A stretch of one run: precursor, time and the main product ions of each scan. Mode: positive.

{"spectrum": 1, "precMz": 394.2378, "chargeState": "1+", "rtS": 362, "m_z": [359.198,295.236,279.240,277.225,195.144,161.137,149.137,147.121,135.121,133.105,125.100,123.120,121.105,119.089,109.104,107.088,105.073,97.104,97.068,95.088,93.073,91.057,83.088,81.072,79.057,69.072,67.056,55.056], "height": [92,13,69,87,11,14,18,14,20,16,12,18,20,16,35,32,16,14,16,83,46,26,21,100,33,27,98,29]}

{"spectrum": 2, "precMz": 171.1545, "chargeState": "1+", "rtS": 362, "m_z": [171.154,153.095,148.982,113.933,111.084,99.881,89.074,83.088,72.047,69.072,63.911,63.067,55.056], "height": [87,3,4,3,6,3,98,31,100,4,3,3,21]}

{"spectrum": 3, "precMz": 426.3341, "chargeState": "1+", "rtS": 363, "m_z": [390.259,384.411,373.285,355.273,351.310,147.121,143.089,135.121,133.105,119.089,109.104,109.068,107.088,105.073,95.088,93.073,81.072,79.057,67.056,63.923,63.014,55.056], "height": [6,7,53,100,6,8,7,9,16,16,12,6,10,10,15,10,17,9,9,5,5,8]}

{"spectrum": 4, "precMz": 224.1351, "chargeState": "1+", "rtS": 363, "m_z": [224.135,200.978,177.962,165.059,159.974,155.979,141.963,131.978,121.068,119.053,114.952,113.967,105.048,103.057,97.972,95.052,93.073,91.057,79.057,72.939,60.083,58.067,56.944,53.040], "height": [100,5,2,38,11,3,8,3,22,5,1,12,2,4,3,5,67,16,17,3,8,12,2,3]}

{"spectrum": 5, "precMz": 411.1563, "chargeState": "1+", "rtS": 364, "m_z": [375.132,317.110,305.111,299.100,287.100,271.104,259.105,247.105,197.050,193.055,181.055,179.039,167.039,165.060,153.059,149.028,147.048,141.059,137.063,119.053,107.052,95.052,79.057,67.056], "height": [4,8,6,18,19,3,4,3,3,21,7,13,7,3,9,2,4,6,2,4,100,2,5,2]}

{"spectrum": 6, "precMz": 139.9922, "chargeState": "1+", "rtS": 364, "m_z": [136.120,116.975,83.063,82.983,70.067,69.072,59.041,58.067,57.937,54.057], "height": [8,100,13,7,8,7,5,20,29,5]}

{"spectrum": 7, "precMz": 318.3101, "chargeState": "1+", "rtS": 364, "m_z": [318.310,256.271,238.826,137.100,123.085,110.147,102.094,99.047,97.068,95.089,88.078,71.088,70.067,58.067,57.072,55.056], "height": [100,51,2,2,2,1,12,2,2,2,24,4,17,2,6,1]}

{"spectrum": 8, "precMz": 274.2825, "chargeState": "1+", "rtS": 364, "m_z": [274.282,256.271,212.244,156.130,106.090,102.095,101.063,88.078,85.104,71.088,70.067,58.067,57.072], "height": [100,6,17,1,6,3,1,12,2,3,8,1,8]}

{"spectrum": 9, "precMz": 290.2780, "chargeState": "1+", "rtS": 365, "m_z": [290.278,272.266,242.255,122.085,118.090,88.078,86.063,85.104,74.062,71.088,60.046,58.067,57.072,56.051], "height": [100,1,36,6,6,32,1,1,9,3,2,5,8,10]}

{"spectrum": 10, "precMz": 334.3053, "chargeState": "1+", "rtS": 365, "m_z": [334.305,286.282,247.852,242.256,132.106,113.063,101.063,99.047,88.078,86.063,74.062,71.088,64.999,58.067,57.072,56.051,55.056], "height": [100,11,3,25,8,5,4,3,28,6,5,2,3,3,6,3,3]}

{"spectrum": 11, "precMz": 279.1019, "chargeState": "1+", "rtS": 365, "m_z": [279.102,261.193,255.259,240.928,219.064,201.053,173.057,149.028,123.120,121.032,109.105,95.089,95.052,95.007,93.073,93.029,83.023,81.072,67.056,57.072,55.056], "height": [100,1,1,1,45,29,6,34,1,2,4,6,2,1,2,1,1,7,6,2,1]}

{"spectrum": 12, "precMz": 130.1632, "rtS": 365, "m_z": [130.163,113.967,96.012,88.115,87.007,86.099,84.083,78.001,74.099,74.095,74.026,70.068,57.072], "height": [100,6,2,51,25,2,3,7,8,2,8,2,9]}

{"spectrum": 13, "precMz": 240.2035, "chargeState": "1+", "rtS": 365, "m_z": [240.204,223.176,205.165,187.154,177.169,159.121,145.105,135.121,131.089,123.084,121.105,119.089,109.105,107.089,105.073,97.104,97.068,95.088,93.073,91.057,83.088,83.052,81.072,79.057,69.072,67.056,57.035,55.056], "height": [16,33,7,17,7,4,6,10,7,4,31,5,24,16,4,7,4,100,21,7,12,4,64,21,16,43,12,22]}

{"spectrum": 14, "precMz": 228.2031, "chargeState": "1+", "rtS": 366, "m_z": [228.203,211.176,193.166,175.153,163.970,147.121,145.959,135.122,134.966,133.105,123.120,121.105,119.979,119.089,118.971,117.963,116.955,109.104,97.104,95.088,93.073,83.088,81.072,79.057,69.072,67.056,57.072,55.056], "height": [11,8,26,42,35,8,9,7,8,11,7,7,46,11,38,8,24,45,23,100,11,27,54,11,22,49,10,42]}

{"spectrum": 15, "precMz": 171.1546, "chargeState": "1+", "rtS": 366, "m_z": [171.154,153.095,148.981,111.084,96.059,93.955,91.076,89.074,83.088,72.047,69.072,55.056], "height": [100,4,3,5,3,3,2,76,27,91,3,21]}

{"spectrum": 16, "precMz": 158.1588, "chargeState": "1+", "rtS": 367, "m_z": [158.159,135.949,128.954,116.972,112.115,112.087,102.094,95.088,76.935,72.939,69.072,57.072,56.051,55.936], "height": [100,2,2,1,4,1,51,1,2,2,2,23,2,3]}

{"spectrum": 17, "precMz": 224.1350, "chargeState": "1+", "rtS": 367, "m_z": [224.135,200.978,177.962,165.060,159.974,155.980,141.963,131.978,121.068,119.053,113.967,105.048,103.057,97.972,95.052,93.073,91.057,79.057,77.041,72.939,60.083,58.067,56.944,53.040], "height": [100,4,3,39,8,4,6,2,24,8,12,5,3,3,7,75,19,23,2,3,8,16,4,3]}

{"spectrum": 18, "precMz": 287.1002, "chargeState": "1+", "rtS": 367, "m_z": [287.100,167.039,147.048,123.048,119.053,111.047,107.052,91.057,67.020], "height": [100,85,47,2,15,2,2,6,3]}

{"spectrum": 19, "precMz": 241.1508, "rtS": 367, "m_z": [227.134,181.127,163.116,145.106,135.121,122.108,121.105,119.089,117.073,110.108,109.104,107.089,107.052,105.073,99.047,96.092,95.088,95.052,93.073,91.057,83.088,83.051,81.072,79.057,69.072,67.056,57.035,55.056], "height": [100,9,41,21,33,5,14,11,4,4,10,24,7,8,5,10,44,6,25,7,8,4,22,20,10,17,5,12]}

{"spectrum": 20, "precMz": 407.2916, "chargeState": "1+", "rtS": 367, "m_z": [407.291,389.278,371.269,353.258,343.274,335.247,317.236,307.250,213.170,199.154,159.121,149.137,147.121,145.106,135.121,133.105,131.090,121.105,119.089,109.104,107.088,105.073,95.088,93.073,91.057,81.072,79.057,67.056], "height": [100,18,32,82,35,38,13,18,15,14,16,19,23,20,18,20,16,23,21,25,44,25,75,51,15,47,23,24]}

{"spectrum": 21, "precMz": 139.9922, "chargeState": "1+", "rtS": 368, "m_z": [134.906,116.975,58.067,57.937], "height": [6,100,19,29]}

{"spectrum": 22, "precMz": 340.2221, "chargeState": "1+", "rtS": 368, "m_z": [318.677,295.198,277.188,267.204,266.219,249.193,239.134,231.182,221.123,193.128,175.118,165.132,163.117,151.153,149.101,147.121,137.064,135.122,133.105,123.084,121.105,119.089,109.068,107.089,95.088,81.072,57.072,51.983], "height": [5,13,34,37,6,23,10,6,10,5,5,11,5,6,14,8,5,4,5,6,8,10,7,6,6,5,100,4]}

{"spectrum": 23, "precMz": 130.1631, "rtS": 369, "m_z": [130.163,113.967,96.012,88.115,87.007,86.099,85.067,84.083,78.001,74.099,74.026,62.024,60.975,57.072], "height": [100,7,4,46,28,2,1,2,5,8,6,1,1,8]}

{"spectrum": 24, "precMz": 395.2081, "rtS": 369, "m_z": [395.207,360.199,322.173,289.163,288.154,278.228,273.130,271.153,271.127,229.140,226.129,215.094,201.145,200.100,199.093,198.098,152.075,134.064,123.120,109.104,107.052,99.083,97.104,81.072,79.057,69.072,67.056,55.056], "height": [85,4,5,100,13,5,10,9,9,65,5,4,7,5,4,5,11,5,4,5,52,5,4,6,8,4,12,5]}

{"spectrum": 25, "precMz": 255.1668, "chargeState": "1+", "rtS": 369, "m_z": [255.167,196.813,195.144,191.149,167.148,151.153,149.137,139.079,137.100,135.084,125.100,123.120,123.084,121.105,119.089,111.084,109.104,107.089,95.088,93.073,83.088,81.072,57.072,55.056], "height": [18,4,100,4,11,11,12,16,9,9,7,6,8,6,5,10,28,10,8,4,6,6,21,4]}

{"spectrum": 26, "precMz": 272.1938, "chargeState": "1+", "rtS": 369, "m_z": [255.166,254.256,254.219,237.155,195.144,193.165,191.149,167.148,162.820,153.096,151.152,151.115,149.137,139.079,137.100,135.084,125.100,111.083,111.047,109.104,107.089,95.088,93.073,83.088,73.975,67.056,59.051,57.072], "height": [84,6,6,4,100,3,5,10,2,5,12,3,13,10,6,5,6,6,4,24,6,9,3,4,2,5,4,18]}

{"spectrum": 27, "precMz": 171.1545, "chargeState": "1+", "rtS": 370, "m_z": [171.154,130.971,125.100,111.084,92.933,89.074,83.088,72.047,55.056], "height": [99,3,4,3,3,89,28,100,22]}

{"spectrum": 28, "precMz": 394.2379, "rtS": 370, "m_z": [359.199,335.185,321.170,300.068,288.155,279.239,277.225,273.132,272.122,259.115,258.108,229.140,199.092,198.097,135.120,121.105,119.089,109.105,107.089,107.052,97.104,95.088,93.072,91.057,81.072,79.057,69.072,67.056], "height": [59,36,73,31,91,32,68,50,28,22,22,57,28,31,27,22,29,35,25,26,26,64,46,29,86,32,27,100]}

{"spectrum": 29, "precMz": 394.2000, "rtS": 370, "m_z": [394.200,359.198,335.185,321.170,300.067,295.235,288.155,279.240,277.225,273.132,272.124,259.116,229.140,198.098,135.121,121.105,119.089,109.104,107.089,107.052,95.088,93.073,91.057,81.072,79.056,69.072,67.056,55.056], "height": [100,17,6,22,9,7,28,14,26,17,9,7,10,6,6,7,6,10,7,7,18,12,7,27,9,6,26,7]}

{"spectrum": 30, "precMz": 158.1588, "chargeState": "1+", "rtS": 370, "m_z": [158.159,116.110,112.115,109.986,102.094,86.099,57.072,56.051,55.936], "height": [100,1,2,1,41,1,19,1,1]}

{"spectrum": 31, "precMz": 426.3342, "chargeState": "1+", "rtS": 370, "m_z": [373.284,355.273,247.176,245.160,231.181,213.170,211.154,199.154,185.138,161.137,159.121,157.106,147.121,145.106,135.121,133.105,131.089,121.104,119.089,109.104,107.089,105.073,95.089,93.073,91.057,81.072,79.057,55.056], "height": [100,53,6,4,6,9,5,6,5,9,12,5,15,13,5,14,7,7,12,7,17,12,9,11,5,8,5,4]}

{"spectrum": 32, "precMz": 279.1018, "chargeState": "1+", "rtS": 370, "m_z": [279.102,219.063,208.231,201.052,180.802,173.056,149.028,121.032,95.088,81.072,79.056,67.056,57.072], "height": [100,43,2,31,2,5,57,2,6,5,2,3,3]}

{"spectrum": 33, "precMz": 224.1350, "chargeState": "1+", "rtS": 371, "m_z": [224.135,200.978,177.962,165.059,159.974,159.950,155.980,141.963,131.978,121.068,119.053,118.946,113.967,105.048,103.057,97.972,95.052,93.073,91.057,79.057,77.041,73.067,72.939,60.083,58.067,56.944,53.040], "height": [100,4,4,43,12,1,4,9,4,26,11,2,16,4,2,3,5,69,21,23,3,2,6,8,14,4,3]}

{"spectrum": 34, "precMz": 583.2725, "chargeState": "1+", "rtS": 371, "m_z": [583.271,299.148,297.132,279.122,271.115,269.136,253.141,251.125,239.124,238.117,237.110,227.124,226.117,225.109,210.121,209.113,196.105,195.096], "height": [100,6,100,4,4,9,2,2,3,9,7,5,3,5,9,15,2,2]}

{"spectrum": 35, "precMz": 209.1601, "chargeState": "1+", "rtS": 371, "m_z": [209.160,181.165,167.112,153.095,135.085,125.100,125.064,121.104,111.084,109.068,107.089,105.010,93.072,83.088,83.052,81.072,69.072,68.999,57.072,55.056], "height": [100,1,2,11,1,4,2,1,1,1,2,1,2,1,1,1,3,3,18,1]}

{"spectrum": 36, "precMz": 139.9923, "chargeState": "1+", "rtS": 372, "m_z": [116.975,113.096,83.063,58.067,57.937,51.988], "height": [100,6,9,25,30,5]}

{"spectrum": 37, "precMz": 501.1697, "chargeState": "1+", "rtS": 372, "m_z": [407.124,395.124,377.114,349.117,313.079,301.080,289.079,271.068,267.072,259.068,255.072,253.058,243.073,227.075,195.034,191.039,177.023,165.023,151.043,139.043,123.048,109.032,107.052,95.088,95.052,81.072,81.036,79.056], "height": [35,22,3,4,13,7,4,8,4,5,8,4,3,3,24,6,21,16,13,5,4,11,100,3,3,3,5,4]}

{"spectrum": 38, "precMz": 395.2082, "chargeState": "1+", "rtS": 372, "m_z": [395.207,322.174,289.163,288.155,278.229,274.134,273.130,271.153,249.817,243.157,230.146,229.140,215.126,213.110,201.145,200.098,152.075,134.064,125.100,109.105,107.089,107.052,95.088,91.057,81.072,79.057,67.056,55.056], "height": [100,5,90,12,5,5,12,8,4,5,4,66,4,7,6,4,10,9,3,6,4,52,6,3,6,8,6,3]}

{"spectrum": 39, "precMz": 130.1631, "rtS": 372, "m_z": [130.163,113.967,88.115,87.007,84.083,78.001,75.078,74.098,74.026,57.072], "height": [100,5,47,26,3,4,1,11,7,10]}

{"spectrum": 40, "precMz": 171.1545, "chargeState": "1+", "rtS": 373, "m_z": [171.154,111.083,89.074,83.088,72.047,55.056], "height": [88,4,88,30,100,26]}

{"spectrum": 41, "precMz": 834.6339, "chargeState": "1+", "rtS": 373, "m_z": [426.333,391.295,373.284,355.273,337.262,319.251,245.160,227.186,227.149,213.170,199.154,185.138,171.122,161.137,159.121,157.106,147.121,145.105,133.105,131.089,121.105,119.089,109.104,107.089,105.073,95.088,93.073,81.072], "height": [24,6,70,100,5,4,6,5,4,9,6,4,4,4,11,5,5,9,7,5,4,8,6,7,10,6,6,5]}

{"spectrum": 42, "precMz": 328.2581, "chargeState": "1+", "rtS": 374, "m_z": [275.209,235.176,221.160,203.149,185.138,173.138,161.138,159.122,147.121,145.106,133.105,131.089,121.105,119.089,117.073,107.089,105.073,95.088,93.073,91.057,83.088,81.072,79.056,71.051,69.072,67.056,57.035,55.056], "height": [64,15,27,15,28,12,13,24,20,21,25,21,19,57,18,51,61,35,100,60,18,54,59,13,20,38,20,19]}

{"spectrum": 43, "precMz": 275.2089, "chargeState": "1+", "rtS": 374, "m_z": [275.208,257.198,239.186,203.149,185.138,173.138,161.137,159.121,147.121,145.106,133.105,131.089,129.073,121.105,119.089,117.074,107.089,105.073,95.088,93.073,91.057,83.087,81.072,79.057,69.072,67.056,57.035,55.056], "height": [100,11,5,7,9,7,10,19,27,14,24,10,6,6,36,10,11,51,12,17,37,6,17,11,12,17,7,15]}

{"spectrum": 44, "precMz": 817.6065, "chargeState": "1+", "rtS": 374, "m_z": [373.284,355.273,337.261,227.186,227.150,213.170,211.154,209.139,199.154,185.138,173.138,171.122,161.137,159.122,157.106,147.121,145.105,133.105,131.090,121.105,119.089,109.105,107.089,105.073,101.062,95.088,93.073,81.072], "height": [73,100,8,5,4,9,5,4,5,5,4,4,5,10,4,5,12,9,7,4,10,4,9,10,5,8,7,7]}

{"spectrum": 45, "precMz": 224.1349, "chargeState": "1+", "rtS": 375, "m_z": [224.134,200.979,165.059,159.974,155.979,141.963,132.962,131.978,121.068,119.053,118.946,113.967,107.052,105.048,103.057,97.971,96.941,95.052,93.073,91.057,79.057,77.041,72.939,60.083,58.067,56.944,53.040], "height": [100,5,39,10,7,8,2,4,23,8,2,16,7,2,4,5,1,5,65,19,24,2,3,9,14,4,4]}

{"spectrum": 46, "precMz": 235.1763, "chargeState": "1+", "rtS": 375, "m_z": [135.121,133.105,121.105,119.089,107.089,105.073,105.048,95.088,95.052,93.073,91.057,86.099,81.072,79.057,67.056,58.067], "height": [2,2,7,3,7,3,3,3,4,57,14,100,2,10,9,4]}

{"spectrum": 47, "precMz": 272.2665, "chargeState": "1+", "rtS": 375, "m_z": [254.255,236.244,224.243,183.180,109.105,107.089,97.104,96.084,95.088,93.073,83.088,83.051,82.067,81.072,79.057,71.088,69.072,67.056,60.046,58.031,57.072,56.051,55.056], "height": [100,9,11,4,4,4,3,2,8,5,8,3,5,10,5,3,11,11,2,2,8,15,14]}

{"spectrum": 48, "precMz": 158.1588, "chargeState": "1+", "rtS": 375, "m_z": [158.159,128.954,112.116,110.960,102.094,102.058,95.088,57.072,56.051,55.936], "height": [100,4,7,3,42,3,3,16,6,5]}

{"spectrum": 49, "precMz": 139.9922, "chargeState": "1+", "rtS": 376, "m_z": [116.975,93.049,83.062,79.990,75.057,70.902,58.067,57.937,55.031], "height": [100,5,6,4,5,5,19,31,4]}

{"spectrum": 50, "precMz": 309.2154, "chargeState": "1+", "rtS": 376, "m_z": [291.203,273.192,217.165,145.106,135.084,131.089,123.084,121.105,119.089,113.063,111.047,109.068,107.089,105.073,99.083,95.088,95.052,93.072,91.057,85.067,83.051,81.072,79.057,69.072,67.056,57.035,55.056,55.020], "height": [62,27,10,11,28,9,8,12,14,100,10,50,13,17,8,19,55,23,21,42,7,28,19,9,33,46,14,11]}

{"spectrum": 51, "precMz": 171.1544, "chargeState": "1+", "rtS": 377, "m_z": [171.154,148.982,107.089,95.051,89.074,83.088,82.103,72.047,55.056], "height": [90,5,4,4,87,27,3,100,23]}

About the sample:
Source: Mus musculus
Instrument: Q Exactive
Study: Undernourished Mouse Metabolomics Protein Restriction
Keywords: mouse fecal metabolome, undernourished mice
